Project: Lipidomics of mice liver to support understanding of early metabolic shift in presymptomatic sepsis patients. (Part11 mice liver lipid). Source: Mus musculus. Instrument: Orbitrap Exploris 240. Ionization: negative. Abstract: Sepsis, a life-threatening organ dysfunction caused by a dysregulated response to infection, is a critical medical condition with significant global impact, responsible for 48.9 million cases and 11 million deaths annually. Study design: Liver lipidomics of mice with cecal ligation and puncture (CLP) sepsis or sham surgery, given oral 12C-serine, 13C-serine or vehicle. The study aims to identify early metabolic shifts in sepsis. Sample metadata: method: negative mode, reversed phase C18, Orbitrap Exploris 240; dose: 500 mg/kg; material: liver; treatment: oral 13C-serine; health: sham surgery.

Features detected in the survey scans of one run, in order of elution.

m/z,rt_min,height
209.834,0.53,1.5e5
215.868,0.53,1.3e5
492.109,0.53,1.0e5
494.106,0.53,9.9e4
261.892,0.53,8.4e4
278.828,0.54,2.9e5
242.898,0.54,2.3e5
280.825,0.54,2.2e5
219.950,0.54,1.7e5
230.843,0.54,1.6e5
223.927,0.54,1.6e5
242.852,0.54,9.3e4
208.936,0.54,6.8e4
267.074,0.57,1.6e5
316.948,0.57,1.4e5
446.905,0.57,8.2e4
211.018,0.57,7.7e4
400.909,0.57,7.4e4
394.892,0.58,2.8e5
248.960,0.58,2.8e5
378.918,0.58,2.8e5
310.931,0.58,2.6e5
264.934,0.58,2.1e5
332.922,0.58,1.7e5
462.879,0.58,1.5e5
410.866,0.58,1.4e5
243.062,0.58,1.2e5
546.841,0.58,1.2e5
614.828,0.58,1.2e5
478.853,0.58,1.2e5
562.815,0.58,1.1e5
362.941,0.58,1.1e5
348.895,0.58,1.1e5
530.866,0.58,9.3e4
676.798,0.58,8.8e4
494.827,0.58,8.3e4
698.789,0.58,7.9e4
416.883,0.58,7.8e4
568.831,0.58,7.6e4
682.815,0.58,7.4e4
630.802,0.58,7.3e4
598.854,0.58,7.1e4
484.871,0.58,7.0e4
760.761,0.58,6.8e4
226.966,0.59,3.4e5
294.954,0.59,1.6e5
326.905,0.59,1.6e5
258.917,0.59,9.6e4
540.823,0.59,7.8e4
204.993,0.59,7.5e4
660.824,0.59,7.4e4
692.773,0.59,7.3e4
646.777,0.59,7.2e4
524.850,0.60,1.3e5
592.837,0.60,1.0e5
608.811,0.60,9.5e4
282.989,0.60,7.9e4
456.862,0.61,1.7e5
424.911,0.62,9.5e4
328.994,0.62,6.9e4
228.960,0.63,4.4e5
230.958,0.63,2.1e5
213.113,0.63,1.9e5
272.959,0.63,1.3e5
251.966,0.63,1.3e5
297.107,0.64,2.1e5
342.992,0.64,1.7e5
329.927,0.64,1.3e5
285.107,0.64,1.1e5
299.934,0.65,1.4e5
242.176,0.65,1.3e5
375.932,0.65,1.1e5
365.903,0.65,1.0e5
224.027,0.65,9.1e4
533.312,0.65,8.8e4
330.992,0.65,7.4e4
325.017,0.65,7.0e4
225.008,0.65,6.9e4
367.901,0.65,6.8e4
289.906,0.67,1.0e5
309.963,0.67,7.4e4
329.233,0.68,1.1e5
321.059,0.70,1.5e5
413.974,0.70,9.6e4
205.840,0.70,8.4e4
257.819,0.70,7.5e4
323.969,0.71,4.4e5
261.070,0.71,2.1e5
325.967,0.71,2.1e5
267.002,0.71,2.0e5
304.958,0.71,1.6e5
403.946,0.71,1.6e5
219.060,0.71,1.4e5
269.000,0.71,1.1e5
278.908,0.71,1.0e5
255.822,0.71,9.1e4
207.837,0.71,7.9e4
230.766,0.71,6.7e4
271.007,0.72,8.7e4
420.250,0.73,4.5e5
297.047,0.73,3.1e5
374.244,0.73,3.0e5
297.107,0.74,4.2e5
529.166,0.74,2.8e5
461.203,0.74,2.6e5
203.074,0.74,2.5e5
201.071,0.74,2.2e5
576.037,0.74,2.1e5
353.013,0.74,1.9e5
574.039,0.74,1.8e5
486.882,0.74,1.5e5
378.951,0.74,1.5e5
445.207,0.74,1.1e5
356.924,0.74,1.1e5
322.887,0.74,1.1e5
440.888,0.75,4.0e5
225.008,0.75,3.9e5
241.057,0.75,3.8e5
372.901,0.75,3.1e5
339.056,0.75,3.0e5
570.846,0.75,2.8e5
338.984,0.75,2.5e5
398.038,0.75,2.2e5
677.222,0.75,2.1e5
530.043,0.75,2.0e5
538.061,0.75,2.0e5
398.944,0.75,1.9e5
381.986,0.75,1.9e5
418.894,0.75,1.8e5
384.949,0.75,1.8e5
400.945,0.75,1.8e5
397.945,0.75,1.7e5
456.991,0.75,1.6e5
369.080,0.75,1.6e5
638.833,0.75,1.4e5
540.059,0.75,1.4e5
310.870,0.75,1.4e5
554.869,0.75,1.4e5
586.821,0.75,1.2e5
768.791,0.75,1.2e5
564.830,0.75,1.0e5
576.802,0.75,9.0e4
508.815,0.75,8.9e4
616.839,0.75,8.8e4
344.999,0.75,8.6e4
371.040,0.76,4.2e5
396.959,0.76,4.0e5
502.859,0.76,3.8e5
328.956,0.76,1.8e5
370.044,0.76,1.5e5
447.058,0.76,1.5e5
386.931,0.76,1.4e5
700.804,0.76,1.4e5
394.039,0.76,1.3e5
568.014,0.76,1.2e5
361.929,0.76,1.0e5
440.828,0.76,9.7e4
353.049,0.76,9.2e4
316.887,0.76,9.2e4
227.496,0.76,9.0e4
359.022,0.76,8.9e4
431.026,0.77,3.9e5
265.148,0.77,3.4e5
371.957,0.77,2.7e5
632.817,0.77,1.8e5
367.918,0.77,1.7e5
248.900,0.77,1.6e5
232.764,0.77,1.2e5
305.917,0.77,1.1e5
305.927,0.77,7.8e4
434.872,0.79,3.5e5
423.016,0.79,2.4e5
508.876,0.79,1.8e5
377.947,0.79,1.6e5
297.153,0.79,1.5e5
368.006,0.79,1.5e5
308.907,0.79,8.8e4
684.827,0.79,7.8e4
255.770,0.80,7.8e4
549.090,0.81,1.5e5
499.306,0.81,1.1e5
578.043,0.81,1.1e5
520.832,0.81,7.6e4
410.899,0.81,6.9e4
451.016,0.82,1.8e5
409.930,0.82,1.6e5
419.958,0.82,1.4e5
415.086,0.82,1.2e5
411.927,0.82,1.2e5
234.761,0.82,8.4e4
230.766,0.82,7.5e4
311.223,0.83,9.7e4
325.996,0.84,1.2e5
414.995,0.84,7.0e4
313.238,0.85,7.8e4
309.174,0.85,7.7e4
619.289,0.86,1.7e5
311.169,0.87,3.5e5
459.040,0.87,2.3e5
396.001,0.87,1.6e5
421.226,0.87,1.1e5
205.840,0.87,1.0e5
297.047,0.87,1.0e5
610.315,0.87,1.0e5
413.181,0.87,9.6e4
479.030,0.88,2.5e5
473.054,0.88,2.3e5
497.034,0.88,2.1e5
497.954,0.88,1.7e5
680.076,0.88,1.7e5
313.078,0.88,1.6e5
401.052,0.88,1.6e5
441.937,0.88,1.5e5
470.978,0.88,1.4e5
445.059,0.88,1.3e5
480.030,0.88,1.3e5
460.950,0.88,1.1e5
445.977,0.88,1.1e5
403.048,0.88,1.1e5
207.837,0.88,1.0e5
451.967,0.88,9.7e4
442.024,0.88,8.8e4
507.983,0.88,7.5e4
388.155,0.90,3.7e5
586.315,0.90,2.7e5
294.885,0.91,2.0e5
423.927,0.92,2.6e5
443.985,0.92,2.2e5
425.925,0.92,1.9e5
465.014,0.92,1.1e5
210.012,0.92,1.0e5
387.037,0.92,7.8e4
460.876,0.92,7.5e4
212.911,0.92,7.1e4
498.263,0.93,8.5e4
255.822,0.94,9.2e4
321.904,0.95,1.1e5
438.944,0.96,9.8e4
401.052,0.96,9.5e4
215.868,0.96,8.5e4
458.001,0.97,4.2e5
483.311,0.97,1.6e5
479.029,0.97,1.4e5
224.028,0.97,1.2e5
293.179,0.97,8.5e4
474.262,0.97,8.2e4
217.866,0.97,7.4e4
325.184,0.98,2.9e5
501.099,0.98,2.5e5
271.007,0.98,1.8e5
800.247,0.98,1.4e5
816.230,0.98,1.2e5
225.025,0.98,1.1e5
796.289,0.98,1.0e5
758.260,0.98,1.0e5
760.261,0.98,8.3e4
274.960,0.98,8.1e4
602.302,0.99,3.9e5
664.292,0.99,3.7e5
552.309,0.99,3.4e5
748.305,0.99,3.3e5
1179.663,0.99,3.0e5
872.245,0.99,2.5e5
252.996,0.99,2.4e5
726.311,0.99,2.2e5
940.233,0.99,1.9e5
878.262,0.99,1.8e5
201.071,0.99,1.8e5
629.321,0.99,1.7e5
728.300,0.99,1.6e5
748.245,0.99,1.4e5
696.292,0.99,1.4e5
670.289,0.99,1.2e5
229.874,0.99,1.1e5
858.259,0.99,7.6e4
348.984,0.99,7.5e4
204.957,0.99,7.4e4
533.058,1.00,1.0e5
211.949,1.00,1.0e5
318.023,1.00,7.4e4
502.138,1.00,6.7e4
253.960,1.00,6.7e4
489.050,1.01,4.3e5
228.960,1.01,3.0e5
306.937,1.01,1.8e5
313.078,1.03,3.5e5
660.254,1.03,1.5e5
258.952,1.03,1.0e5
260.932,1.03,7.6e4
1131.662,1.04,4.4e5
293.212,1.04,4.1e5
528.309,1.04,3.8e5
640.292,1.04,3.5e5
722.222,1.04,3.1e5
848.247,1.04,3.1e5
724.306,1.04,2.4e5
704.300,1.04,2.2e5
854.262,1.04,1.9e5
916.233,1.04,1.8e5
231.932,1.04,1.8e5
411.196,1.04,1.8e5
784.194,1.04,1.8e5
605.321,1.04,1.7e5
672.291,1.04,1.6e5
465.246,1.04,1.3e5
802.247,1.04,1.3e5
580.300,1.04,1.2e5
708.259,1.04,1.1e5
638.259,1.04,9.7e4
227.493,1.04,9.0e4
792.230,1.04,8.9e4
299.919,1.04,8.1e4
203.087,1.05,3.9e5
538.315,1.05,3.2e5
313.054,1.05,9.3e4
384.160,1.05,7.7e4
203.074,1.06,2.2e5
678.311,1.06,2.1e5
684.260,1.06,2.1e5
712.260,1.06,1.2e5
700.305,1.07,3.7e5
1043.611,1.07,3.0e5
1151.650,1.07,2.5e5
648.291,1.07,2.2e5
622.289,1.07,1.8e5
830.262,1.07,1.8e5
517.967,1.07,1.8e5
700.245,1.07,1.7e5
709.257,1.07,1.7e5
686.258,1.07,1.1e5
752.246,1.07,1.1e5
477.067,1.07,1.1e5
778.247,1.07,1.1e5
227.496,1.07,9.8e4
960.219,1.07,9.6e4
573.970,1.07,9.6e4
543.224,1.07,9.0e4
716.278,1.07,8.5e4
470.019,1.07,8.5e4
300.013,1.07,8.3e4
554.302,1.08,4.5e5
616.247,1.08,4.0e5
553.048,1.08,3.6e5
1019.609,1.08,3.3e5
824.246,1.08,2.8e5
892.233,1.08,2.3e5
571.973,1.08,2.0e5
680.299,1.08,1.9e5
768.230,1.08,8.4e4
466.249,1.08,8.0e4
248.961,1.08,7.4e4
207.976,1.09,3.1e5
698.223,1.09,2.6e5
450.263,1.09,1.8e5
319.228,1.09,1.7e5
339.199,1.09,1.6e5
208.977,1.09,1.4e5
513.959,1.09,1.1e5
257.955,1.09,1.1e5
212.946,1.09,1.0e5
636.255,1.09,1.0e5
511.962,1.10,1.3e5
558.237,1.10,6.8e4
544.265,1.11,2.0e5
435.197,1.11,1.2e5
592.245,1.11,1.0e5
606.236,1.12,2.2e5
444.092,1.12,1.1e5
674.222,1.12,1.1e5
274.960,1.12,8.0e4
246.965,1.12,7.0e4
533.058,1.13,9.9e4
528.273,1.13,9.8e4
609.038,1.16,1.1e5
610.039,1.16,7.3e4
720.304,1.17,9.8e4
658.333,1.17,9.6e4
221.842,1.19,2.4e5
212.911,1.19,9.8e4
257.819,1.20,1.0e5
502.294,1.22,1.6e5
526.294,1.23,3.3e5
549.054,1.24,7.0e4
507.975,1.26,1.6e5
283.031,1.26,1.1e5
232.764,1.26,7.4e4
205.840,1.28,1.3e5
473.283,1.29,2.5e5
207.837,1.29,1.2e5
632.817,1.29,1.1e5
613.046,1.29,6.8e4
616.362,1.30,2.3e5
634.333,1.32,2.0e5
489.260,1.32,1.3e5
764.290,1.32,1.1e5
373.045,1.33,2.8e5
696.303,1.33,2.1e5
532.019,1.33,2.1e5
499.072,1.33,1.4e5
511.962,1.33,8.3e4
